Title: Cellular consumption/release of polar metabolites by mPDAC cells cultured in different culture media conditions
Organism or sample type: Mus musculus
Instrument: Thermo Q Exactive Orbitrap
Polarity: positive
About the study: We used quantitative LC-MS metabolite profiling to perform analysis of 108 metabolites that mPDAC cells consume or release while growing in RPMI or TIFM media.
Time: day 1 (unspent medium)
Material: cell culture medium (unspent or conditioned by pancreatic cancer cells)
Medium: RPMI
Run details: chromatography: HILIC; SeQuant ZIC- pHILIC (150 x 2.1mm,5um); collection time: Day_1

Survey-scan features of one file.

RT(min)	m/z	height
9.56	136.043	3.3e5
9.56	264.119	2.5e5
9.56	497.179	2.5e5
9.56	195.088	2.2e5
9.56	238.180	1.9e5
9.56	138.043	1.8e5
9.56	115.947	1.7e5
9.56	98.820	1.6e5
9.56	117.451	1.6e5
9.56	71.804	1.5e5
9.56	74.219	1.4e5
9.56	111.056	1.4e5
9.56	87.603	1.3e5
9.56	74.239	1.2e5
9.56	115.018	1.1e5
9.56	72.699	9.6e4
9.58	260.173	4.9e5
9.58	204.057	2.6e5
9.58	77.281	1.8e5
9.58	668.086	1.8e5
9.58	115.970	1.4e5
9.58	83.753	1.1e5
9.60	132.057	6.0e5
9.60	320.115	4.5e5
9.60	120.102	4.2e5
9.60	370.198	2.9e5
9.60	407.077	2.7e5
9.60	218.128	2.2e5
9.60	461.178	1.8e5
9.60	80.948	1.7e5
9.60	303.073	1.6e5
9.62	185.132	4.4e5
9.62	397.122	4.4e5
9.62	270.166	3.9e5
9.62	244.087	3.4e5
9.62	209.073	2.3e5
9.62	229.130	1.8e5
9.62	98.823	1.6e5
9.62	210.043	1.3e5
9.64	85.205	1.4e5
